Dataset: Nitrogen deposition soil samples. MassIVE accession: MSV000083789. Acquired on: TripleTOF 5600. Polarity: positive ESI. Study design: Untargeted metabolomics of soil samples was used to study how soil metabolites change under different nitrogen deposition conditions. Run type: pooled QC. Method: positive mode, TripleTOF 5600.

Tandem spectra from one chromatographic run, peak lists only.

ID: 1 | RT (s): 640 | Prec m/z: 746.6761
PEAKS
105.070:1
131.086:2
225.155:1
353.279:1
355.301:3
355.314:1
358.323:1
367.299:3
384.325:37
385.322:1
386.333:1
388.355:2
401.352:34
412.352:2
417.399:2
665.594:100
666.577:1
666.598:3
668.620:1
669.602:3
669.626:7
683.608:28
687.645:2
687.675:1
693.622:4
693.654:1
694.647:2
701.617:53
702.612:2
711.669:2
729.643:2
746.678:7
$$$$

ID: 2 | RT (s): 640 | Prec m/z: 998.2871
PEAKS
73.049:2
73.055:1
105.070:5
147.064:6
221.096:2
223.061:5
257.187:3
266.996:10
281.053:28
295.113:3
341.016:29
355.072:68
355.293:8
355.308:3
367.290:3
371.100:73
384.322:37
401.354:10
415.037:5
429.087:52
445.106:6
445.122:46
503.110:44
519.142:13
663.574:16
663.595:3
665.579:10
665.604:9
963.216:14
963.270:20
981.873:42
998.284:100
$$$$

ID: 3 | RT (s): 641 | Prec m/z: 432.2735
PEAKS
46.069:2
60.084:36
111.045:2
119.085:22
135.080:9
432.270:100
$$$$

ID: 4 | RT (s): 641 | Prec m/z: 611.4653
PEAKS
95.086:30
329.220:74
356.078:58
357.066:97
576.578:49
593.550:100
593.590:75
$$$$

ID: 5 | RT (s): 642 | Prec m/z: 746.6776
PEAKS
355.299:5
367.301:3
384.326:36
385.330:1
386.338:3
401.353:33
401.386:1
402.367:1
665.593:100
666.601:3
669.610:5
683.603:23
683.650:3
686.620:1
687.647:3
693.621:2
699.381:1
701.615:47
723.595:38
723.655:2
729.663:2
746.688:5
$$$$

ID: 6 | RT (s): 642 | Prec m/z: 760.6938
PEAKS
131.084:1
185.073:2
187.149:1
355.298:3
355.310:3
367.304:3
384.327:34
385.325:2
395.383:4
400.324:2
401.351:31
663.511:2
665.543:2
665.595:100
666.591:1
683.613:22
684.595:1
693.626:1
697.628:3
701.619:51
702.614:3
760.685:11
$$$$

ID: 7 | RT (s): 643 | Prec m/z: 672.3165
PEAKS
133.062:11
145.072:5
147.085:5
181.089:21
241.216:78
241.239:18
269.248:60
276.234:38
356.072:7
427.300:24
459.293:8
636.561:19
636.596:39
654.604:39
654.652:39
672.319:100
$$$$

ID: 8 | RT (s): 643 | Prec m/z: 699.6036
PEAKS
105.071:7
145.093:1
213.168:3
262.268:2
355.296:6
382.297:2
384.327:37
386.345:7
399.334:6
400.357:43
401.349:21
417.380:6
501.488:5
519.490:5
645.577:6
646.618:3
663.573:20
663.613:3
663.645:4
664.564:4
681.515:5
681.544:10
681.615:100
681.641:28
682.600:11
682.616:3
697.444:2
$$$$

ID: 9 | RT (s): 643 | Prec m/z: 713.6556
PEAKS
95.085:1
105.070:5
117.068:2
122.098:2
296.297:1
383.330:5
384.330:2
386.338:28
386.371:2
401.350:2
403.351:6
403.367:7
412.356:21
412.377:1
414.366:2
414.376:3
429.380:9
431.387:6
681.629:3
695.572:3
695.637:100
695.702:3
696.632:4
$$$$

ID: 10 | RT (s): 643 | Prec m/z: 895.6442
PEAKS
116.968:14
134.984:3
195.035:100
197.076:9
401.345:4
571.550:16
577.401:11
665.602:94
701.616:76
766.513:31
895.646:92
$$$$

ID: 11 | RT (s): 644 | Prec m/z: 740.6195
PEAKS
83.084:1
100.113:4
123.118:1
259.244:1
262.248:3
276.272:7
277.253:1
283.271:2
294.276:2
364.359:5
380.309:1
381.382:27
411.365:2
424.360:2
496.489:3
512.497:1
524.486:4
542.482:4
542.504:3
560.507:8
560.541:1
578.502:2
599.510:2
645.630:100
648.644:1
663.603:4
663.642:16
667.654:3
667.701:2
681.591:2
681.643:88
681.720:3
704.543:2
722.557:25
$$$$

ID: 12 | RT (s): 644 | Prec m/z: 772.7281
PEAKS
88.110:17
276.257:15
311.293:7
315.279:5
323.198:5
354.329:10
381.353:8
381.381:29
383.326:6
386.335:42
395.368:14
401.350:6
403.368:46
412.348:8
429.390:28
592.545:22
626.586:10
645.616:13
665.593:21
667.617:22
687.611:5
687.647:11
691.544:8
691.570:8
695.633:87
695.663:100
705.669:5
713.646:82
719.589:5
740.513:11
740.553:5
740.574:14
740.603:16
754.602:17
772.717:49
772.740:8
$$$$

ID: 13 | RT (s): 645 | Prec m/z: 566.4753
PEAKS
83.085:16
107.085:19
133.065:10
145.058:8
147.082:22
195.036:44
276.261:34
277.126:30
284.278:8
290.279:31
322.305:24
503.463:10
531.515:21
548.509:100
549.475:11
566.469:64
$$$$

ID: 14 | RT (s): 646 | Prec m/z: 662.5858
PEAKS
100.110:3
133.089:8
521.504:8
645.646:18
662.583:100
$$$$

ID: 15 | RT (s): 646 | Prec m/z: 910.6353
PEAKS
313.274:2
331.272:2
369.270:21
387.278:23
401.279:5
551.513:17
662.544:6
662.563:3
764.538:5
764.565:42
910.631:100
$$$$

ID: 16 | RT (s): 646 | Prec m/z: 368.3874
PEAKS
101.060:8
145.096:2
368.387:100
$$$$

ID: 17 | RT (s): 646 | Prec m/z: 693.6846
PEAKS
100.112:5
366.364:3
383.386:6
383.406:13
383.431:2
392.386:9
409.410:21
411.442:3
413.391:3
414.385:3
675.668:100
693.685:53
$$$$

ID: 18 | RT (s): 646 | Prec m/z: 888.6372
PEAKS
157.120:7
184.075:6
548.526:19
548.545:19
548.565:6
566.537:58
566.551:81
724.581:51
742.560:41
742.593:100
784.566:23
888.638:89
$$$$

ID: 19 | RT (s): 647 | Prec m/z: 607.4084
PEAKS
82.067:7
85.105:2
116.962:4
163.151:3
195.034:100
$$$$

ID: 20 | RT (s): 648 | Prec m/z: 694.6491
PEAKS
367.380:8
383.402:4
384.404:9
395.360:7
409.405:4
410.405:1
410.431:7
413.373:100
413.407:6
659.633:5
676.654:11
676.682:33
676.713:3
694.659:3
$$$$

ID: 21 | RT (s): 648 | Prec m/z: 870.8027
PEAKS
46.071:3
109.068:1
177.126:3
413.379:100
458.441:18
700.495:4
853.589:2
$$$$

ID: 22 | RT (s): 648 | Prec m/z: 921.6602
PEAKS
435.339:32
435.364:41
578.543:20
596.571:100
772.596:84
$$$$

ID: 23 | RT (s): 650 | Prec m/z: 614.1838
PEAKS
73.049:6
74.048:3
80.049:3
147.066:6
149.064:5
221.085:11
222.083:3
223.083:16
224.082:2
225.084:3
267.002:9
268.002:5
268.998:19
269.998:5
271.000:8
281.047:6
282.048:6
283.049:15
284.053:5
285.046:5
328.974:4
355.072:9
356.075:10
357.071:65
358.070:20
359.066:36
373.095:3
402.975:5
403.985:4
404.985:9
417.033:6
419.039:5
493.049:3
554.304:3
597.169:4
614.178:100
$$$$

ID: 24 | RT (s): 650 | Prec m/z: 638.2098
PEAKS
46.071:22
81.075:6
100.114:8
100.122:5
125.134:7
296.330:29
381.380:12
382.384:9
619.598:23
620.518:15
620.555:4
620.618:100
620.659:17
$$$$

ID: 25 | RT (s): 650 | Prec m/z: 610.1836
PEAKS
73.048:10
147.065:9
207.031:2
221.084:27
265.020:2
266.999:33
281.051:28
326.965:6
339.040:1
341.020:1
355.069:100
356.071:2
371.098:4
384.956:1
400.983:16
415.035:9
489.053:4
577.125:3
610.180:53
$$$$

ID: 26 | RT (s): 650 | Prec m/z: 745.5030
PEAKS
80.051:76
81.053:31
204.080:4
221.085:10
267.002:15
281.041:5
281.056:12
326.967:6
355.068:12
385.323:5
386.341:8
387.352:10
400.986:10
401.348:6
402.359:10
441.214:9
495.281:10
496.266:4
497.274:21
498.270:5
553.338:17
554.333:7
609.401:15
610.397:23
665.455:24
665.579:6
666.460:74
667.629:8
668.612:43
668.656:4
685.431:72
686.410:7
686.623:9
687.439:55
727.594:7
745.500:100
$$$$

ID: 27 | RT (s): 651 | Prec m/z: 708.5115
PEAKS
383.141:3
386.342:1
439.205:11
495.266:42
551.328:45
607.393:53
608.374:1
663.452:100
664.448:6
685.429:15
708.510:60
$$$$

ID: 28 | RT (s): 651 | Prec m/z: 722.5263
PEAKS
60.083:5
327.075:1
383.141:4
439.205:12
495.267:55
551.327:49
552.323:1
607.389:55
608.400:1
663.452:86
664.452:3
708.628:1
722.524:100
$$$$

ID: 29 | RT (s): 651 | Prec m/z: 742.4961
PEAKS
80.051:100
383.143:1
439.202:7
495.266:27
551.329:27
607.389:35
663.453:68
664.461:2
742.495:65
$$$$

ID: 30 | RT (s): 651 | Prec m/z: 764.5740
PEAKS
60.046:1
80.051:8
100.115:3
101.116:1
102.094:2
102.129:100
327.085:3
383.126:1
383.141:4
439.198:12
495.264:42
495.292:5
551.320:18
551.340:5
551.367:1
607.390:21
663.451:32
664.453:4
665.486:1
764.575:50
$$$$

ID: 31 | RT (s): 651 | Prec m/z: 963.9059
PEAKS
100.114:1
364.359:3
381.384:7
645.626:61
646.632:1
663.638:16
685.433:1
927.863:2
927.896:3
945.893:18
945.954:1
963.904:100
$$$$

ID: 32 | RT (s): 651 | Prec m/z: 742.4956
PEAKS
80.051:100
383.144:2
439.205:7
495.265:26
551.328:30
607.390:38
663.450:65
664.453:2
685.435:9
724.574:1
742.494:56
$$$$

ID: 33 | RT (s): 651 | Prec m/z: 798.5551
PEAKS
80.051:16
91.056:6
121.090:1
134.101:1
136.017:2
136.112:100
327.089:3
363.165:2
383.132:9
383.155:9
439.200:34
439.232:5
495.232:4
495.262:81
496.254:2
551.322:68
607.358:7
607.391:23
607.416:9
663.445:50
685.439:3
798.556:17
$$$$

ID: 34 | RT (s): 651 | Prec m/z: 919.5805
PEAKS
239.147:8
240.158:2
256.179:8
257.108:2
257.136:100
257.196:2
495.282:3
663.446:2
664.460:18
919.581:18
$$$$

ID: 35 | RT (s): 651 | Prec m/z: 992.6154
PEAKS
330.173:8
495.263:1
551.330:7
607.386:16
607.425:1
663.452:100
680.482:11
$$$$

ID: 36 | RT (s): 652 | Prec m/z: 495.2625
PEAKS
57.069:2
244.109:5
244.822:2
327.076:100
383.130:19
383.146:52
439.171:9
439.203:50
495.258:80
$$$$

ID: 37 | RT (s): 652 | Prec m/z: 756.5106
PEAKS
94.066:100
327.072:4
439.200:5
495.250:5
495.276:5
551.319:2
551.335:10
551.357:5
562.552:13
607.369:9
607.408:13
663.447:12
663.464:15
663.476:3
738.584:14
756.508:43
$$$$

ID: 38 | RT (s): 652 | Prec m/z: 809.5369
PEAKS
145.130:3
146.119:5
146.138:5
147.092:100
148.111:1
495.271:8
551.328:28
607.398:16
663.469:14
664.456:2
667.297:10
724.596:40
768.362:8
809.536:26
$$$$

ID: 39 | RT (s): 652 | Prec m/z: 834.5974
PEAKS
171.063:3
171.094:2
172.096:2
172.108:9
172.131:3
172.165:6
309.276:2
439.206:4
495.247:7
495.267:25
551.327:40
551.350:1
607.385:59
607.417:10
636.589:5
654.606:8
663.457:100
685.439:3
686.436:20
766.601:2
$$$$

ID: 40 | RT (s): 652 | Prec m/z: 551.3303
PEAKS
91.059:2
133.064:2
327.081:32
383.142:46
439.200:40
465.251:4
495.267:100
551.337:88
$$$$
